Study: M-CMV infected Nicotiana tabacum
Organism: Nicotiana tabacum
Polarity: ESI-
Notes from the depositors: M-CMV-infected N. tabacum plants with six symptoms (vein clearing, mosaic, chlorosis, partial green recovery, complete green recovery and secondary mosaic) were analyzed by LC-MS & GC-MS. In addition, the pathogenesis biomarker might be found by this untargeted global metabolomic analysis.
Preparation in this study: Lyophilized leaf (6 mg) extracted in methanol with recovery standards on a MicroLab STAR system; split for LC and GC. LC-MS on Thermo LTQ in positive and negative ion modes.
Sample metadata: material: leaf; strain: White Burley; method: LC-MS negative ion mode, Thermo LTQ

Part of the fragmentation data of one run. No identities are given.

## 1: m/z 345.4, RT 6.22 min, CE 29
{"msms": [[313.4,100],[331.3,31],[314.3,21],[332.3,9]]}

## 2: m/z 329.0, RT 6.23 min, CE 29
{"msms": [[311.2,100],[312.2,31],[310.4,18],[255.3,10],[329.2,6],[171.2,6],[283.4,4],[293.3,4],[188.8,3],[243.1,3],[279.1,2],[285.3,2],[297.4,2],[154.1,2]]}

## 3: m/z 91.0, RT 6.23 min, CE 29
{"msms": [[90.7,100],[88.9,2],[70.8,1]]}

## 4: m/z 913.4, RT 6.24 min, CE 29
{"msms": [[379.0,100],[657.2,98],[635.3,83],[397.2,59],[675.3,33],[277.2,28],[653.4,26],[543.3,11],[634.6,9],[652.8,7],[415.2,7],[633.3,7],[893.5,6],[255.2,6],[361.1,5],[287.2,5],[542.5,4],[305.2,4]]}

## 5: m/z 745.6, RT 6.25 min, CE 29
{"msms": [[509.4,100],[510.4,18],[281.3,7],[417.3,3],[743.7,2]]}

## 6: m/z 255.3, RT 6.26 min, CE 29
{"msms": [[255.2,100],[237.2,23],[238.2,4],[235.9,2],[210.3,2],[211.1,2],[193.1,2],[223.2,2],[96.6,1],[228.1,1],[109.9,1],[211.9,1],[188.1,1],[150.0,1],[234.1,1],[191.8,1],[128.8,1],[156.1,1]]}

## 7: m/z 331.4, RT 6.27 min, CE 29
{"msms": [[313.2,100],[331.3,30],[314.2,25]]}

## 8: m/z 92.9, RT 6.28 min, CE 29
{"msms": [[92.8,100],[73.9,1],[64.0,1]]}

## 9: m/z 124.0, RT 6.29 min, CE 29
{"msms": [[123.8,100],[61.7,66],[79.8,49],[104.9,36],[104.1,20],[90.7,18],[91.7,13],[79.1,10],[59.8,7],[60.9,7],[92.9,7],[83.0,2],[109.9,2],[109.0,2],[96.9,2]]}

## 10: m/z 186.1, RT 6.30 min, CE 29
{"msms": [[166.9,100],[168.1,62],[146.9,48],[124.0,47],[147.9,47],[124.9,41],[165.9,29],[91.9,29],[122.8,24],[148.9,21],[115.8,21],[140.9,18],[121.7,18],[90.8,17],[134.9,16],[92.7,14],[116.8,14],[136.0,10]]}

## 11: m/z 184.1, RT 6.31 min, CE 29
{"msms": [[166.0,100],[164.9,68],[89.0,39],[140.9,36],[147.0,33],[145.9,30],[144.9,25],[138.9,21],[124.0,20],[120.9,18],[132.9,17],[123.0,15],[140.0,15],[91.8,14],[119.8,13],[153.1,12],[115.9,11],[154.0,11]]}

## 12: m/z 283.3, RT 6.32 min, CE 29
{"msms": [[265.1,100],[283.0,59],[266.2,40],[264.1,35],[239.1,34],[221.0,26],[250.8,19],[242.9,18],[267.3,17],[223.3,12],[252.4,10],[228.9,8],[253.3,8],[263.1,7],[268.8,6],[226.8,5],[163.0,5],[140.7,5]]}

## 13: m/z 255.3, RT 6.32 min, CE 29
{"msms": [[255.4,100],[237.2,13],[211.1,6],[238.4,6],[222.6,4],[223.3,3],[235.6,3],[211.9,3],[239.2,3],[157.2,2],[236.3,2],[224.5,2],[196.8,2],[122.9,2],[129.2,2],[208.8,2],[234.2,2],[86.2,2]]}

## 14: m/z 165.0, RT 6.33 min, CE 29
{"msms": [[136.9,100],[120.9,69],[148.9,44],[146.9,30],[101.9,30],[132.8,30],[136.0,27],[100.7,27],[164.9,27],[92.9,24],[73.9,21],[74.9,17],[131.8,15],[102.8,15],[148.2,13],[117.8,12],[92.0,11],[86.7,10]]}

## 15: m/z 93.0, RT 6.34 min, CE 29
{"msms": [[92.7,100],[73.0,1],[60.9,1]]}

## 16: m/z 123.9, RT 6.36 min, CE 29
{"msms": [[61.6,100],[123.9,92],[79.7,64],[104.8,45],[103.8,23],[91.7,11],[92.8,10],[78.9,10],[59.7,8],[90.7,8],[106.0,8],[96.9,2]]}

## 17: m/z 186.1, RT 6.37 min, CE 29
{"msms": [[166.8,100],[168.0,60],[166.0,38],[123.8,38],[147.1,35],[125.0,35],[141.0,26],[91.8,25],[148.0,25],[92.8,23],[122.9,17],[90.8,16],[116.8,14],[121.8,14],[154.9,14],[146.1,13],[115.9,12],[148.9,11]]}

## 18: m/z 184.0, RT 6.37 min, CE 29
{"msms": [[165.9,100],[164.9,73],[146.9,46],[88.9,37],[145.9,34],[140.0,29],[120.8,26],[122.9,25],[138.6,22],[141.0,22],[145.0,19],[132.9,18],[164.2,18],[91.9,17],[154.0,16],[155.0,15],[92.7,14],[89.8,13]]}

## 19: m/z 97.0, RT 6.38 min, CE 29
{"msms": [[96.7,100],[52.8,3]]}

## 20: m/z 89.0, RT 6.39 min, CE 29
{"msms": [[88.7,100],[70.9,1],[74.9,1],[85.9,1]]}

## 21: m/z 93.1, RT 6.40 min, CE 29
{"msms": [[92.8,100],[73.8,1],[60.1,1]]}

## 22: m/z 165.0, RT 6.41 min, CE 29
{"msms": [[136.9,100],[101.7,44],[120.8,43],[149.0,39],[133.0,33],[165.0,33],[146.8,31],[136.0,29],[74.9,25],[73.8,23],[102.9,17],[86.8,17],[75.9,16],[92.9,15],[100.7,15],[132.1,10],[149.8,8],[59.8,8]]}

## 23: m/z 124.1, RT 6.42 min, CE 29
{"msms": [[61.6,100],[79.6,89],[123.8,77],[104.8,43],[103.8,21],[91.9,18],[59.8,9],[92.8,9],[106.0,7],[90.7,4]]}

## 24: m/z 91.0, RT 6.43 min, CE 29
{"msms": [[90.8,100],[89.0,1]]}

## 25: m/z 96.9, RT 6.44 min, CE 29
{"msms": [[96.7,100],[52.7,3]]}

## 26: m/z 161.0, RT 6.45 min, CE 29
{"msms": [[116.8,100],[132.8,83],[130.8,77],[100.9,62],[72.9,31],[112.7,30],[143.0,29],[88.8,27],[160.9,19],[58.9,16],[84.9,14],[114.8,12],[130.1,11],[96.8,10],[102.8,9],[98.9,7],[82.8,6],[86.7,6]]}

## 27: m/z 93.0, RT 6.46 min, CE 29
{"msms": [[92.8,100],[60.9,1],[74.0,1],[72.9,1],[60.1,1]]}

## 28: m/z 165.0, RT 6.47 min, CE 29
{"msms": [[136.8,100],[101.8,96],[149.0,61],[120.8,52],[136.1,48],[165.0,34],[146.9,29],[74.8,26],[101.0,25],[73.7,23],[133.0,21],[131.9,20],[86.8,18],[92.8,17],[102.9,16],[118.9,15],[117.8,13],[75.9,11]]}

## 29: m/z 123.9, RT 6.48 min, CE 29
{"msms": [[61.6,100],[79.7,77],[123.8,57],[104.9,50],[103.9,24],[91.9,12],[90.9,7],[78.8,6],[59.8,6],[106.0,6],[92.9,5],[96.8,3]]}

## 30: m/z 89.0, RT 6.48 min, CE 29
{"msms": [[88.7,100],[87.8,10]]}

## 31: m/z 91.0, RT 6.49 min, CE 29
{"msms": [[90.7,100],[71.9,1]]}

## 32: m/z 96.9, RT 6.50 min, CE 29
{"msms": [[96.8,100],[52.7,3]]}

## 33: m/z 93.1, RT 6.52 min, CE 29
{"msms": [[92.7,100],[73.9,1],[73.0,1],[76.0,1]]}

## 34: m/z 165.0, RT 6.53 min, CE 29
{"msms": [[136.9,100],[101.8,71],[148.8,59],[146.8,35],[120.9,33],[132.8,31],[135.8,29],[101.1,28],[164.8,26],[102.9,23],[74.8,23],[73.8,22],[92.8,17],[118.8,13],[133.8,12],[131.8,9],[86.7,9],[149.8,8]]}

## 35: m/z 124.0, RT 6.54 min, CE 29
{"msms": [[61.9,100],[79.7,62],[123.8,49],[104.8,43],[61.2,17],[78.9,12],[103.8,10],[91.9,9],[105.9,6],[93.0,6]]}

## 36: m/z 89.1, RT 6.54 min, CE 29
{"msms": [[88.7,100],[74.8,1]]}

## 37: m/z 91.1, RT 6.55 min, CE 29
{"msms": [[90.7,100],[76.9,1],[71.9,1],[75.9,1]]}

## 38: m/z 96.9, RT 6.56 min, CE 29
{"msms": [[96.7,100],[52.7,3]]}

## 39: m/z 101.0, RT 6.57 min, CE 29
{"msms": [[100.8,100],[81.8,3],[72.9,1],[74.9,1]]}

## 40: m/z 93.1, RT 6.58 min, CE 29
{"msms": [[92.7,100],[72.9,1],[72.1,1]]}

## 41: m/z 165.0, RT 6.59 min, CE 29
{"msms": [[101.9,100],[136.9,80],[148.9,70],[120.8,55],[164.9,39],[136.1,34],[73.7,32],[133.0,31],[102.9,31],[100.9,28],[146.8,24],[74.7,22],[59.8,15],[135.1,11],[75.8,10],[117.8,10],[149.8,10],[92.7,10]]}

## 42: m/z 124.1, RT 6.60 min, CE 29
{"msms": [[61.7,100],[79.8,54],[123.9,50],[79.2,26],[105.0,20],[103.8,7],[81.0,6],[92.7,6],[91.8,6],[59.9,3],[105.9,2]]}

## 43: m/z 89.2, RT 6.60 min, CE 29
{"msms": [[87.7,100],[70.9,15]]}

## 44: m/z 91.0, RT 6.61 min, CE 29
{"msms": [[90.7,100],[76.9,1],[75.9,1],[72.0,1],[59.1,1]]}

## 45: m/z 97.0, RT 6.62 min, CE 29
{"msms": [[96.7,100],[52.8,3]]}

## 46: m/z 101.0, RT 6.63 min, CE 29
{"msms": [[100.9,100],[81.9,3],[72.8,1]]}

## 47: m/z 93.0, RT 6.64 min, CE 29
{"msms": [[92.8,100],[91.8,8]]}

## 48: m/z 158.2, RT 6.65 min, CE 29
{"msms": [[158.1,100],[139.0,1],[111.8,1],[113.0,1],[128.9,1]]}

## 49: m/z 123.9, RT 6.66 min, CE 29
{"msms": [[61.8,100],[79.9,50],[123.9,48],[79.2,23],[104.9,17],[104.1,8],[91.7,7],[92.7,5],[90.8,3]]}

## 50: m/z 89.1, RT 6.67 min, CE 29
{"msms": [[88.8,100],[71.0,1],[58.9,1]]}

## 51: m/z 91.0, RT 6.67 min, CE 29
{"msms": [[90.7,100],[88.9,1],[72.9,1]]}

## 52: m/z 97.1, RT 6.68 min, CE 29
{"msms": [[52.8,100]]}

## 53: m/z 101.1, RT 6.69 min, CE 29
{"msms": [[100.8,100],[81.8,2],[72.7,1],[82.9,1]]}

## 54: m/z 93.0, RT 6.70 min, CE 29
{"msms": [[92.8,100],[60.9,1],[89.9,1]]}

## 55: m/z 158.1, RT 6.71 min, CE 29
{"msms": [[158.0,100],[112.9,2],[111.9,2],[138.9,1],[96.9,1],[114.9,1]]}

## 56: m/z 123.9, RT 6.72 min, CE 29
{"msms": [[61.7,100],[79.6,96],[123.8,35],[104.5,21],[91.8,5],[105.7,5],[59.7,5]]}

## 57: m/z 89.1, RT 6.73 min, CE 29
{"msms": [[88.8,100],[71.0,1]]}

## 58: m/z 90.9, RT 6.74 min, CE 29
{"msms": [[90.7,100],[76.0,1]]}

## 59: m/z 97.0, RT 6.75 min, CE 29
{"msms": [[96.7,100],[52.7,2]]}

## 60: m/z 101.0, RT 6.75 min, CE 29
{"msms": [[100.9,100],[81.9,2],[72.8,2]]}
